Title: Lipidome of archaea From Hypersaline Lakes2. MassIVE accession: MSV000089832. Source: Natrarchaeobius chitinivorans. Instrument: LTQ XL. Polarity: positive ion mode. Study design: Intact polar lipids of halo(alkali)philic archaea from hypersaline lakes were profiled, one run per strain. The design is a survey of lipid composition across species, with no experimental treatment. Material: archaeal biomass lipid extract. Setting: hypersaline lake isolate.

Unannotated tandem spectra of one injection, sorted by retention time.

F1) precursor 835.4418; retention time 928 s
m/z 241.1105 intensité 98, m/z 259.1964 intensité 33, m/z 327.0451 intensité 100, m/z 345.1484 intensité 41, m/z 363.0790 intensité 31, m/z 412.8244 intensité 44, m/z 431.2382 intensité 40, m/z 466.1954 intensité 30, m/z 552.2741 intensité 49, m/z 584.7847 intensité 31, m/z 638.4388 intensité 31, m/z 671.0421 intensité 36, m/z 688.7516 intensité 47, m/z 784.1537 intensité 50

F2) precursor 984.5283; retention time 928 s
m/z 431.1779 intensité 13, m/z 449.2086 intensité 11, m/z 517.2146 intensité 23, m/z 535.2322 intensité 16, m/z 603.2717 intensité 26, m/z 621.1811 intensité 14, m/z 689.3082 intensité 22, m/z 775.2750 intensité 15, m/z 861.2108 intensité 13, m/z 879.3347 intensité 38, m/z 880.3037 intensité 12, m/z 947.2356 intensité 17, m/z 965.3373 intensité 100, m/z 966.3176 intensité 33

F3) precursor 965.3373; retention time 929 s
m/z 345.2188 intensité 22, m/z 431.2802 intensité 24, m/z 449.2896 intensité 22, m/z 517.2327 intensité 42, m/z 535.3110 intensité 26, m/z 603.1713 intensité 54, m/z 621.2985 intensité 37, m/z 689.1493 intensité 53, m/z 707.3170 intensité 24, m/z 775.3565 intensité 42, m/z 793.2661 intensité 16, m/z 861.4686 intensité 31, m/z 879.2232 intensité 100, m/z 947.2922 intensité 72

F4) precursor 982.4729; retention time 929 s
m/z 345.2302 intensité 17, m/z 431.1838 intensité 21, m/z 449.3073 intensité 17, m/z 517.2665 intensité 33, m/z 535.2178 intensité 22, m/z 603.3277 intensité 37, m/z 621.1686 intensité 22, m/z 689.2133 intensité 31, m/z 775.2095 intensité 25, m/z 861.2086 intensité 19, m/z 879.2949 intensité 45, m/z 947.3748 intensité 31, m/z 965.3232 intensité 100, m/z 966.3096 intensité 28

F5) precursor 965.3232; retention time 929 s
m/z 345.2410 intensité 15, m/z 431.3095 intensité 25, m/z 449.3174 intensité 19, m/z 517.2260 intensité 43, m/z 535.1260 intensité 30, m/z 603.2586 intensité 48, m/z 621.2404 intensité 34, m/z 671.1280 intensité 12, m/z 689.2609 intensité 59, m/z 707.3882 intensité 31, m/z 775.3370 intensité 50, m/z 861.2670 intensité 43, m/z 879.2280 intensité 100, m/z 947.4255 intensité 69

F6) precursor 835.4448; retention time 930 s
m/z 240.9101 intensité 100, m/z 326.9068 intensité 94, m/z 345.1852 intensité 42, m/z 449.2955 intensité 30, m/z 498.9858 intensité 42, m/z 584.8503 intensité 38, m/z 602.7046 intensité 33, m/z 638.3494 intensité 43, m/z 671.0671 intensité 30, m/z 688.7062 intensité 33, m/z 724.2234 intensité 34, m/z 756.8998 intensité 25, m/z 775.2401 intensité 32, m/z 784.2014 intensité 40

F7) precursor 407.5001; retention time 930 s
m/z 360.3904 intensité 100, m/z 361.3733 intensité 24, m/z 362.3763 intensité 3

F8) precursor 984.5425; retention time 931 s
m/z 345.3049 intensité 13, m/z 431.1794 intensité 17, m/z 517.1941 intensité 26, m/z 535.1931 intensité 16, m/z 603.2194 intensité 27, m/z 621.3034 intensité 17, m/z 689.2686 intensité 24, m/z 775.2468 intensité 14, m/z 861.2816 intensité 16, m/z 879.2017 intensité 32, m/z 880.2791 intensité 17, m/z 947.2888 intensité 20, m/z 965.2407 intensité 100, m/z 966.3234 intensité 40

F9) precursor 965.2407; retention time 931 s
m/z 345.2449 intensité 21, m/z 431.2657 intensité 29, m/z 449.3340 intensité 19, m/z 517.3056 intensité 46, m/z 535.1932 intensité 22, m/z 603.3570 intensité 56, m/z 621.3006 intensité 26, m/z 689.2997 intensité 62, m/z 707.4651 intensité 23, m/z 775.3713 intensité 56, m/z 793.1736 intensité 15, m/z 861.3436 intensité 48, m/z 879.2802 intensité 100, m/z 947.2380 intensité 63

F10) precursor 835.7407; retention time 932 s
m/z 240.8817 intensité 100, m/z 326.9269 intensité 81, m/z 345.2482 intensité 37, m/z 431.3122 intensité 38, m/z 466.2822 intensité 32, m/z 498.9075 intensité 35, m/z 552.2404 intensité 47, m/z 584.9365 intensité 39, m/z 638.4382 intensité 31, m/z 645.5726 intensité 39, m/z 670.6647 intensité 26, m/z 688.9144 intensité 28, m/z 724.2122 intensité 29, m/z 784.0037 intensité 31

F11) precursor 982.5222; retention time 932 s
m/z 345.1714 intensité 15, m/z 431.1710 intensité 18, m/z 517.2796 intensité 30, m/z 535.2248 intensité 19, m/z 603.3041 intensité 36, m/z 621.2193 intensité 18, m/z 689.2582 intensité 33, m/z 775.2391 intensité 22, m/z 861.1570 intensité 19, m/z 879.3597 intensité 34, m/z 880.4158 intensité 14, m/z 947.2403 intensité 26, m/z 965.3212 intensité 100, m/z 966.2934 intensité 27

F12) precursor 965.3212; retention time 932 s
m/z 345.0983 intensité 31, m/z 431.2842 intensité 29, m/z 449.2899 intensité 25, m/z 517.2780 intensité 38, m/z 535.2563 intensité 35, m/z 603.3701 intensité 79, m/z 621.2924 intensité 54, m/z 689.2853 intensité 74, m/z 707.2905 intensité 32, m/z 775.3541 intensité 56, m/z 793.3592 intensité 20, m/z 861.2437 intensité 45, m/z 879.1772 intensité 68, m/z 947.2740 intensité 100

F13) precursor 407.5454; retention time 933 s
m/z 360.4312 intensité 100

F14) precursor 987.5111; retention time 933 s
m/z 539.4566 intensité 20, m/z 557.2662 intensité 25, m/z 625.4899 intensité 32, m/z 692.0883 intensité 21, m/z 711.4398 intensité 32, m/z 797.4277 intensité 23, m/z 882.5579 intensité 21, m/z 883.5274 intensité 23, m/z 901.6357 intensité 25, m/z 950.5095 intensité 49, m/z 967.8261 intensité 23, m/z 968.4580 intensité 100, m/z 969.3425 intensité 32, m/z 985.5603 intensité 22

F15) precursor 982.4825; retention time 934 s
m/z 345.2740 intensité 17, m/z 431.2440 intensité 19, m/z 449.1703 intensité 15, m/z 517.1521 intensité 32, m/z 535.2404 intensité 19, m/z 603.1787 intensité 36, m/z 621.2045 intensité 20, m/z 689.1942 intensité 31, m/z 775.2625 intensité 20, m/z 861.2974 intensité 20, m/z 879.2136 intensité 45, m/z 947.3491 intensité 24, m/z 965.2580 intensité 100, m/z 966.3375 intensité 29

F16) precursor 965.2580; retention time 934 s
m/z 345.2769 intensité 13, m/z 431.3907 intensité 16, m/z 449.2292 intensité 11, m/z 517.2590 intensité 36, m/z 535.1166 intensité 18, m/z 603.3441 intensité 83, m/z 621.1114 intensité 30, m/z 689.2179 intensité 61, m/z 707.1706 intensité 24, m/z 757.0338 intensité 9, m/z 775.3383 intensité 55, m/z 861.1378 intensité 51, m/z 879.3128 intensité 100, m/z 947.2258 intensité 66

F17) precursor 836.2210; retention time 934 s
m/z 240.9358 intensité 100, m/z 326.8212 intensité 96, m/z 327.8506 intensité 22, m/z 345.1693 intensité 32, m/z 412.7851 intensité 24, m/z 431.2774 intensité 23, m/z 449.1569 intensité 28, m/z 552.2719 intensité 28, m/z 603.2946 intensité 25, m/z 638.4236 intensité 45, m/z 671.0178 intensité 23, m/z 689.3828 intensité 23, m/z 740.9860 intensité 24, m/z 784.3331 intensité 27

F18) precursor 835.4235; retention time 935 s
m/z 240.9228 intensité 100, m/z 326.8856 intensité 98, m/z 345.1878 intensité 40, m/z 431.1315 intensité 37, m/z 498.9162 intensité 26, m/z 517.3275 intensité 28, m/z 603.2898 intensité 26, m/z 638.5345 intensité 38, m/z 645.6916 intensité 48, m/z 671.2330 intensité 40, m/z 731.7527 intensité 36, m/z 757.2282 intensité 31, m/z 774.9224 intensité 36, m/z 810.3742 intensité 38

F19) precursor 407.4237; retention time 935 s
m/z 360.3593 intensité 100, m/z 361.4029 intensité 24, m/z 362.4372 intensité 3

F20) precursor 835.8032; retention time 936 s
m/z 240.9074 intensité 100, m/z 327.1247 intensité 94, m/z 413.0944 intensité 29, m/z 431.2023 intensité 38, m/z 449.2178 intensité 41, m/z 466.2788 intensité 44, m/z 499.0260 intensité 55, m/z 517.3659 intensité 36, m/z 552.4029 intensité 32, m/z 585.0231 intensité 38, m/z 603.0717 intensité 33, m/z 638.4341 intensité 44, m/z 775.3209 intensité 42, m/z 783.8365 intensité 50

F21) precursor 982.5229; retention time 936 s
m/z 345.2259 intensité 16, m/z 431.1340 intensité 19, m/z 517.2233 intensité 30, m/z 535.2172 intensité 18, m/z 603.3302 intensité 33, m/z 621.2337 intensité 19, m/z 689.2440 intensité 29, m/z 775.2479 intensité 26, m/z 861.0908 intensité 17, m/z 879.3047 intensité 45, m/z 880.3948 intensité 15, m/z 947.2859 intensité 22, m/z 965.2673 intensité 100, m/z 966.3718 intensité 33

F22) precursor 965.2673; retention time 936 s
m/z 345.2236 intensité 24, m/z 363.2421 intensité 21, m/z 431.2831 intensité 18, m/z 449.2791 intensité 29, m/z 517.2202 intensité 46, m/z 535.2419 intensité 30, m/z 603.3752 intensité 68, m/z 621.0748 intensité 30, m/z 689.2443 intensité 70, m/z 707.3565 intensité 30, m/z 775.3204 intensité 50, m/z 861.2329 intensité 62, m/z 879.2579 intensité 100, m/z 947.1763 intensité 75

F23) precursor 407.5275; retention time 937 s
m/z 360.3443 intensité 100, m/z 361.4428 intensité 26

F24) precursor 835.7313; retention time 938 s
m/z 241.0155 intensité 100, m/z 326.9072 intensité 80, m/z 345.2217 intensité 34, m/z 412.8180 intensité 35, m/z 431.2980 intensité 27, m/z 466.1504 intensité 32, m/z 498.8253 intensité 29, m/z 552.3066 intensité 38, m/z 584.9097 intensité 27, m/z 638.4495 intensité 30, m/z 670.9843 intensité 31, m/z 688.7396 intensité 34, m/z 783.9080 intensité 32, m/z 810.4409 intensité 27

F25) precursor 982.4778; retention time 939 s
m/z 345.2768 intensité 15, m/z 431.2032 intensité 19, m/z 449.1199 intensité 17, m/z 517.1815 intensité 30, m/z 535.1671 intensité 20, m/z 603.2468 intensité 40, m/z 621.2077 intensité 18, m/z 689.2063 intensité 28, m/z 775.3331 intensité 21, m/z 861.3267 intensité 21, m/z 879.2419 intensité 44, m/z 947.3491 intensité 26, m/z 965.2278 intensité 100, m/z 966.3428 intensité 29

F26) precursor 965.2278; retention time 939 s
m/z 345.2129 intensité 16, m/z 431.1960 intensité 27, m/z 449.2851 intensité 18, m/z 517.3234 intensité 32, m/z 535.1985 intensité 24, m/z 603.4029 intensité 51, m/z 621.1994 intensité 41, m/z 689.2767 intensité 36, m/z 707.3044 intensité 15, m/z 774.8593 intensité 12, m/z 775.5042 intensité 21, m/z 861.3123 intensité 35, m/z 879.2792 intensité 100, m/z 947.5134 intensité 71

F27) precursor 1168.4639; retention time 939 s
m/z 345.2031 intensité 51, m/z 431.2609 intensité 72, m/z 517.2895 intensité 57, m/z 603.2892 intensité 65, m/z 617.3373 intensité 50, m/z 689.3132 intensité 54, m/z 703.3710 intensité 79, m/z 789.0809 intensité 71, m/z 875.1668 intensité 65, m/z 961.2246 intensité 56, m/z 1047.3229 intensité 45, m/z 1065.4009 intensité 88, m/z 1133.3263 intensité 64, m/z 1151.2012 intensité 100

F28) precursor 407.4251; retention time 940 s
m/z 360.3883 intensité 100, m/z 405.2891 intensité 2

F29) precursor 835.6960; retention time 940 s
m/z 241.1439 intensité 85, m/z 327.0230 intensité 100, m/z 345.1545 intensité 39, m/z 431.2377 intensité 46, m/z 449.2209 intensité 28, m/z 498.7202 intensité 31, m/z 517.2828 intensité 32, m/z 552.2446 intensité 38, m/z 638.2339 intensité 37, m/z 670.7892 intensité 36, m/z 731.8577 intensité 27, m/z 784.4229 intensité 30, m/z 810.5002 intensité 27, m/z 833.6684 intensité 28

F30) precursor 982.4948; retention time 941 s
m/z 345.2651 intensité 16, m/z 431.3372 intensité 20, m/z 449.1904 intensité 16, m/z 517.2458 intensité 26, m/z 535.0936 intensité 18, m/z 603.3487 intensité 36, m/z 621.1927 intensité 18, m/z 689.2092 intensité 32, m/z 775.2011 intensité 18, m/z 861.2891 intensité 19, m/z 879.2693 intensité 45, m/z 947.3144 intensité 26, m/z 965.1724 intensité 100, m/z 966.3248 intensité 28

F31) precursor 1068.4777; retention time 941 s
m/z 345.1176 intensité 24, m/z 431.2089 intensité 37, m/z 517.2278 intensité 47, m/z 603.2801 intensité 56, m/z 621.2739 intensité 25, m/z 689.1885 intensité 54, m/z 707.1773 intensité 24, m/z 775.2137 intensité 39, m/z 861.2173 intensité 28, m/z 947.3528 intensité 22, m/z 965.3391 intensité 63, m/z 1033.3485 intensité 41, m/z 1051.2330 intensité 100, m/z 1052.3684 intensité 28

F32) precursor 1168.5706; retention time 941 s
m/z 431.1950 intensité 54, m/z 517.1323 intensité 55, m/z 603.3402 intensité 72, m/z 617.1699 intensité 61, m/z 689.3098 intensité 50, m/z 703.3674 intensité 54, m/z 789.2374 intensité 57, m/z 807.1140 intensité 32, m/z 875.3060 intensité 46, m/z 961.1910 intensité 43, m/z 1065.2882 intensité 87, m/z 1133.2781 intensité 100, m/z 1151.2905 intensité 68, m/z 1152.4230 intensité 35

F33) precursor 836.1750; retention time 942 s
m/z 240.9479 intensité 100, m/z 327.0540 intensité 60, m/z 345.1038 intensité 39, m/z 412.8940 intensité 45, m/z 431.1889 intensité 38, m/z 498.9514 intensité 44, m/z 552.4769 intensité 31, m/z 671.3766 intensité 27, m/z 724.4674 intensité 26, m/z 732.0459 intensité 44, m/z 757.0337 intensité 26, m/z 784.6987 intensité 35, m/z 817.3665 intensité 28, m/z 818.1007 intensité 31

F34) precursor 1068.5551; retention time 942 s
m/z 345.1903 intensité 28, m/z 431.1592 intensité 40, m/z 517.2603 intensité 47, m/z 535.3351 intensité 27, m/z 603.2848 intensité 67, m/z 621.2908 intensité 31, m/z 689.2589 intensité 59, m/z 707.1649 intensité 28, m/z 775.2785 intensité 42, m/z 861.1447 intensité 26, m/z 965.2958 intensité 71, m/z 1033.2866 intensité 43, m/z 1051.3157 intensité 100, m/z 1052.3506 intensité 32

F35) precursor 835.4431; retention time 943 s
m/z 241.0110 intensité 100, m/z 327.0353 intensité 92, m/z 345.1912 intensité 50, m/z 431.1782 intensité 39, m/z 498.8461 intensité 36, m/z 552.4391 intensité 35, m/z 584.7019 intensité 48, m/z 603.4262 intensité 38, m/z 638.4914 intensité 41, m/z 688.8769 intensité 36, m/z 774.7200 intensité 36, m/z 818.6032 intensité 36, m/z 819.6838 intensité 36, m/z 833.7211 intensité 39

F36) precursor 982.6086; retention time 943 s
m/z 345.2781 intensité 15, m/z 431.2184 intensité 19, m/z 449.2141 intensité 14, m/z 517.1761 intensité 22, m/z 535.1884 intensité 23, m/z 603.2584 intensité 36, m/z 621.2279 intensité 18, m/z 689.1964 intensité 31, m/z 775.2496 intensité 20, m/z 861.1909 intensité 17, m/z 879.2172 intensité 39, m/z 947.4187 intensité 28, m/z 965.2824 intensité 100, m/z 966.3945 intensité 33

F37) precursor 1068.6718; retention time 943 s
m/z 345.2060 intensité 26, m/z 431.1559 intensité 36, m/z 517.1746 intensité 44, m/z 535.2208 intensité 30, m/z 603.1791 intensité 63, m/z 621.2738 intensité 29, m/z 689.2106 intensité 53, m/z 775.2560 intensité 45, m/z 861.2922 intensité 27, m/z 947.2280 intensité 28, m/z 965.2964 intensité 61, m/z 1033.2356 intensité 40, m/z 1051.2605 intensité 100, m/z 1052.3501 intensité 30

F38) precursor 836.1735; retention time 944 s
m/z 240.8690 intensité 90, m/z 326.9445 intensité 100, m/z 345.1954 intensité 30, m/z 431.2840 intensité 28, m/z 498.8814 intensité 47, m/z 552.3072 intensité 44, m/z 585.0940 intensité 43, m/z 646.4070 intensité 28, m/z 688.8904 intensité 40, m/z 756.7993 intensité 27, m/z 774.6689 intensité 35, m/z 783.9133 intensité 34, m/z 817.2803 intensité 26, m/z 818.2668 intensité 29

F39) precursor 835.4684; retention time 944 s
m/z 240.8770 intensité 100, m/z 326.9766 intensité 82, m/z 345.1381 intensité 38, m/z 380.2708 intensité 36, m/z 499.1561 intensité 33, m/z 535.3710 intensité 47, m/z 552.2028 intensité 48, m/z 563.7072 intensité 36, m/z 584.8598 intensité 44, m/z 645.8161 intensité 31, m/z 731.6188 intensité 34, m/z 774.7547 intensité 33, m/z 784.7866 intensité 32, m/z 817.4764 intensité 54

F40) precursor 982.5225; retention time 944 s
m/z 345.1510 intensité 22, m/z 431.2110 intensité 23, m/z 517.1946 intensité 28, m/z 535.2759 intensité 21, m/z 603.2955 intensité 37, m/z 621.2474 intensité 19, m/z 689.2780 intensité 31, m/z 775.2567 intensité 23, m/z 861.3583 intensité 16, m/z 879.2149 intensité 40, m/z 880.2499 intensité 17, m/z 947.2341 intensité 29, m/z 965.2500 intensité 100, m/z 966.4094 intensité 24

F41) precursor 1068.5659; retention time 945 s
m/z 345.1890 intensité 26, m/z 431.2031 intensité 36, m/z 517.2587 intensité 47, m/z 535.1766 intensité 32, m/z 603.2369 intensité 63, m/z 621.2711 intensité 30, m/z 689.2665 intensité 67, m/z 707.1793 intensité 32, m/z 775.2206 intensité 44, m/z 861.2512 intensité 32, m/z 965.3337 intensité 72, m/z 1033.3975 intensité 33, m/z 1051.1796 intensité 100, m/z 1052.3091 intensité 27

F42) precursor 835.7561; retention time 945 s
m/z 240.8627 intensité 100, m/z 327.0484 intensité 89, m/z 345.0834 intensité 33, m/z 449.2216 intensité 30, m/z 466.2253 intensité 41, m/z 517.1910 intensité 34, m/z 552.3324 intensité 42, m/z 584.9532 intensité 38, m/z 638.2983 intensité 43, m/z 688.9755 intensité 33, m/z 724.3369 intensité 39, m/z 774.7589 intensité 29, m/z 815.9999 intensité 30, m/z 817.6389 intensité 36

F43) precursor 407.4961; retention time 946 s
m/z 360.3160 intensité 100, m/z 361.3634 intensité 23, m/z 362.3803 intensité 3, m/z 405.4281 intensité 6

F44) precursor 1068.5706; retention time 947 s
m/z 345.2010 intensité 34, m/z 431.1969 intensité 46, m/z 517.1757 intensité 55, m/z 535.2045 intensité 36, m/z 603.1718 intensité 77, m/z 621.2175 intensité 30, m/z 689.2670 intensité 72, m/z 707.2940 intensité 30, m/z 775.2300 intensité 54, m/z 861.2455 intensité 32, m/z 965.1859 intensité 68, m/z 966.2679 intensité 35, m/z 1033.2531 intensité 39, m/z 1051.3416 intensité 100

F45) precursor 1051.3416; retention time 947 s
m/z 431.3682 intensité 15, m/z 449.0430 intensité 15, m/z 517.2694 intensité 20, m/z 603.4113 intensité 80, m/z 621.2620 intensité 17, m/z 689.2392 intensité 39, m/z 707.4438 intensité 25, m/z 775.0552 intensité 38, m/z 775.7106 intensité 40, m/z 861.3276 intensité 54, m/z 879.3984 intensité 15, m/z 947.3891 intensité 39, m/z 965.2304 intensité 100, m/z 1033.1763 intensité 39

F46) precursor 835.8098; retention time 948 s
m/z 240.9752 intensité 92, m/z 326.7995 intensité 100, m/z 413.0488 intensité 35, m/z 431.2643 intensité 41, m/z 535.2694 intensité 37, m/z 563.8343 intensité 44, m/z 585.1494 intensité 35, m/z 638.3492 intensité 40, m/z 670.8148 intensité 45, m/z 689.1766 intensité 37, m/z 783.8517 intensité 51, m/z 816.5110 intensité 42, m/z 817.3926 intensité 44, m/z 818.4173 intensité 56

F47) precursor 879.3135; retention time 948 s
m/z 241.1251 intensité 86, m/z 326.9875 intensité 100, m/z 413.0029 intensité 39, m/z 498.7299 intensité 52, m/z 577.7653 intensité 47, m/z 585.0357 intensité 43, m/z 603.6708 intensité 49, m/z 638.3932 intensité 45, m/z 842.8198 intensité 47, m/z 859.7907 intensité 39, m/z 860.5871 intensité 46, m/z 861.2456 intensité 42, m/z 862.3254 intensité 50, m/z 877.5784 intensité 73

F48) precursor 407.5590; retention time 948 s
m/z 360.3961 intensité 100, m/z 361.4180 intensité 25, m/z 362.4293 intensité 4, m/z 405.1908 intensité 9

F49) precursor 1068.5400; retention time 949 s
m/z 345.2017 intensité 33, m/z 431.1507 intensité 36, m/z 517.2288 intensité 55, m/z 535.2201 intensité 33, m/z 603.1745 intensité 74, m/z 621.2769 intensité 36, m/z 689.3284 intensité 68, m/z 707.2557 intensité 29, m/z 775.2562 intensité 53, m/z 861.2223 intensité 34, m/z 965.3840 intensité 72, m/z 1033.2729 intensité 49, m/z 1051.2959 intensité 100, m/z 1052.4412 intensité 32

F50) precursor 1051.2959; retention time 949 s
m/z 431.2850 intensité 36, m/z 517.0598 intensité 51, m/z 535.3055 intensité 23, m/z 603.2353 intensité 58, m/z 621.2833 intensité 31, m/z 688.9169 intensité 28, m/z 689.5317 intensité 41, m/z 707.3234 intensité 49, m/z 775.3705 intensité 86, m/z 861.3544 intensité 46, m/z 947.3143 intensité 53, m/z 965.3447 intensité 85, m/z 1033.0726 intensité 100, m/z 1033.9336 intensité 21

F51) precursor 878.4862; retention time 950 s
m/z 240.9941 intensité 100, m/z 326.6689 intensité 69, m/z 327.3522 intensité 43, m/z 345.1767 intensité 41, m/z 368.4258 intensité 93, m/z 412.9224 intensité 60, m/z 431.2149 intensité 42, m/z 498.6589 intensité 48, m/z 517.2158 intensité 40, m/z 577.7484 intensité 59, m/z 585.0134 intensité 53, m/z 756.9606 intensité 46, m/z 861.4182 intensité 46, m/z 876.6067 intensité 46

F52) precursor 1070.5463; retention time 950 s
m/z 345.1364 intensité 19, m/z 431.1400 intensité 24, m/z 517.2795 intensité 35, m/z 535.1842 intensité 21, m/z 603.2803 intensité 47, m/z 621.2045 intensité 22, m/z 689.2934 intensité 38, m/z 775.2042 intensité 28, m/z 861.2373 intensité 21, m/z 965.3976 intensité 42, m/z 966.4007 intensité 19, m/z 1033.3481 intensité 25, m/z 1051.2859 intensité 100, m/z 1052.3577 intensité 46

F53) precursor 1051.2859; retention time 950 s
m/z 345.2476 intensité 26, m/z 431.2543 intensité 30, m/z 449.2867 intensité 20, m/z 517.3145 intensité 66, m/z 535.2768 intensité 49, m/z 603.4748 intensité 75, m/z 621.0762 intensité 28, m/z 689.3105 intensité 90, m/z 707.1615 intensité 49, m/z 775.1171 intensité 100, m/z 861.2462 intensité 44, m/z 947.3152 intensité 58, m/z 965.3471 intensité 93, m/z 1033.3723 intensité 59

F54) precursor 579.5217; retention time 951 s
m/z 133.0378 intensité 33, m/z 221.1527 intensité 17, m/z 253.1898 intensité 4, m/z 265.2473 intensité 12, m/z 309.3121 intensité 16, m/z 327.2339 intensité 100, m/z 328.3193 intensité 10, m/z 341.2766 intensité 27, m/z 342.3714 intensité 8, m/z 385.3735 intensité 63, m/z 386.4120 intensité 9, m/z 491.5574 intensité 22, m/z 535.4083 intensité 17, m/z 536.4713 intensité 5

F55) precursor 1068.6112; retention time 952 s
m/z 345.2761 intensité 32, m/z 431.1823 intensité 35, m/z 517.1745 intensité 48, m/z 535.1630 intensité 35, m/z 603.1979 intensité 61, m/z 621.2621 intensité 31, m/z 689.3777 intensité 54, m/z 707.3956 intensité 25, m/z 775.3714 intensité 52, m/z 861.2705 intensité 35, m/z 965.2546 intensité 65, m/z 966.3381 intensité 26, m/z 1033.2594 intensité 35, m/z 1051.3250 intensité 100

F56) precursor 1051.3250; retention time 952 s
m/z 345.1490 intensité 32, m/z 431.2622 intensité 21, m/z 449.4236 intensité 18, m/z 535.3566 intensité 20, m/z 603.3430 intensité 51, m/z 621.2287 intensité 20, m/z 689.1937 intensité 39, m/z 707.2747 intensité 27, m/z 775.3257 intensité 47, m/z 793.2762 intensité 24, m/z 861.4416 intensité 42, m/z 947.3998 intensité 49, m/z 965.3425 intensité 100, m/z 1033.1373 intensité 67

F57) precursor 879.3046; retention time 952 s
m/z 240.9410 intensité 100, m/z 327.0584 intensité 89, m/z 345.1901 intensité 43, m/z 368.4162 intensité 31, m/z 535.3803 intensité 30, m/z 552.1821 intensité 38, m/z 584.9435 intensité 33, m/z 603.0071 intensité 33, m/z 638.2943 intensité 43, m/z 645.6243 intensité 35, m/z 671.1730 intensité 33, m/z 757.0779 intensité 43, m/z 817.7619 intensité 33, m/z 877.6877 intensité 31

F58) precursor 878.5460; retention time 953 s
m/z 241.0093 intensité 100, m/z 326.8681 intensité 95, m/z 345.0811 intensité 42, m/z 412.9172 intensité 43, m/z 431.0933 intensité 46, m/z 449.3516 intensité 37, m/z 498.9190 intensité 48, m/z 517.1796 intensité 47, m/z 585.0093 intensité 31, m/z 603.3101 intensité 35, m/z 671.0291 intensité 40, m/z 724.4736 intensité 38, m/z 731.5665 intensité 34, m/z 757.1995 intensité 50

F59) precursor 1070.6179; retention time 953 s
m/z 431.2322 intensité 24, m/z 517.2122 intensité 33, m/z 535.1678 intensité 19, m/z 603.2165 intensité 37, m/z 689.1901 intensité 33, m/z 707.3362 intensité 21, m/z 775.2855 intensité 36, m/z 861.2609 intensité 23, m/z 947.3279 intensité 19, m/z 965.1793 intensité 42, m/z 966.2541 intensité 21, m/z 1033.2212 intensité 24, m/z 1051.2827 intensité 100, m/z 1052.2263 intensité 43

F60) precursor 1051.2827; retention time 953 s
m/z 431.2480 intensité 32, m/z 449.2461 intensité 35, m/z 517.2284 intensité 58, m/z 535.1009 intensité 30, m/z 603.2534 intensité 70, m/z 621.1976 intensité 50, m/z 689.2829 intensité 96, m/z 707.3206 intensité 29, m/z 775.2759 intensité 77, m/z 793.3171 intensité 28, m/z 861.2205 intensité 67, m/z 947.2316 intensité 75, m/z 965.2231 intensité 100, m/z 1033.2328 intensité 67
